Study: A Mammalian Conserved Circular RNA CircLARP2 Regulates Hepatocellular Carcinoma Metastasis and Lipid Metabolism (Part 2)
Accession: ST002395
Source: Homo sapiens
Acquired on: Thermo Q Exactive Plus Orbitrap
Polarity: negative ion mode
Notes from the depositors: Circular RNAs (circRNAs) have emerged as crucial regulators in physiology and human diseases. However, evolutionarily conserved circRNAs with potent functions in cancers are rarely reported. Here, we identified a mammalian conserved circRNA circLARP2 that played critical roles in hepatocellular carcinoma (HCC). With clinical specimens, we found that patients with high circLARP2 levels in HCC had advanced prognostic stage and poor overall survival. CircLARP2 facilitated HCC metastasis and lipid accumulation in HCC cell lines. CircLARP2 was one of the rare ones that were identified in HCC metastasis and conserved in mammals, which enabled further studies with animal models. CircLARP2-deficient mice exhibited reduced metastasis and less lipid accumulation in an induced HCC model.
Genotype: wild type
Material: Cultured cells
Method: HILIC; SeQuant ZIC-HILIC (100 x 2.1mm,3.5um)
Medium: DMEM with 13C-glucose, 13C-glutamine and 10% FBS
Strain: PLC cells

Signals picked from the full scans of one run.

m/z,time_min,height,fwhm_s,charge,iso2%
213.873,14.10,2.2e5,34,-,-
383.851,14.10,1.8e5,18,-,-
356.831,14.11,3.7e5,33,-,-
153.912,14.12,2.3e5,22,-,-
500.784,14.12,2.2e5,17,-,-
236.930,14.13,3.6e5,39,-,-
125.899,14.13,3.2e5,23,-,-
492.771,14.13,2.3e5,29,-,-
304.856,14.14,2.0e5,20,-,-
233.931,14.14,5.9e5,40,-,-
157.942,14.14,1.9e5,48,-,-
261.851,14.15,5.0e5,22,-,-
101.941,14.15,4.3e5,27,-,-
161.926,14.15,3.7e5,30,-,-
378.778,14.15,1.9e5,19,-,-
219.862,14.16,4.7e5,30,-,-
173.871,14.16,1.7e5,19,-,-
227.894,14.16,9.6e5,37,-,-
189.870,14.16,8.4e5,31,-,-
199.899,14.16,6.2e5,32,-,-
163.941,14.16,5.2e5,38,-,-
143.935,14.16,4.6e5,27,-,-
342.825,14.16,4.3e5,33,-,-
350.858,14.16,3.1e5,27,-,-
208.935,14.16,2.0e5,31,-,-
223.902,14.18,2.1e5,21,-,-
324.859,14.19,2.2e5,29,-,-
498.784,14.20,4.2e5,54,1,-
205.936,14.20,3.9e5,35,-,-
278.853,14.22,9.0e5,27,-,-
195.907,14.22,1.7e5,9,-,-
118.030,14.23,1.0e6,39,-,-
424.784,14.23,2.2e5,51,-,-
312.738,14.23,2.0e5,24,-,-
268.824,14.23,2.0e5,25,-,-
185.875,14.24,1.7e5,11,-,-
142.946,14.25,3.0e5,19,-,-
114.951,14.27,6.9e5,1,-,-
198.808,14.28,1.8e5,7,-,-
179.842,14.29,7.9e5,32,-,-
114.951,14.29,6.7e5,2,-,-
181.839,14.30,2.5e5,21,-,-
177.845,14.30,7.8e5,32,-,-
165.844,14.30,5.0e5,29,-,-
203.844,14.30,3.8e5,23,-,-
201.932,14.30,2.0e5,55,-,-
114.951,14.31,5.5e5,1,-,-
123.902,14.32,5.8e5,13,-,-
142.946,14.32,2.4e5,6,-,-
315.864,14.34,2.5e5,41,-,-
114.951,14.36,5.6e5,1,-,-
196.811,14.40,1.7e5,4,-,-
142.946,14.42,1.9e5,1,-,-
120.066,14.47,5.2e5,37,-,-
142.946,14.51,2.3e5,10,-,-
142.946,14.62,1.9e5,12,-,-
132.868,14.63,7.8e5,19,-,-
118.030,14.77,5.9e5,38,-,-
132.868,14.94,7.3e5,17,-,-
132.868,15.24,5.6e5,6,-,-
132.868,15.35,4.9e5,4,-,-
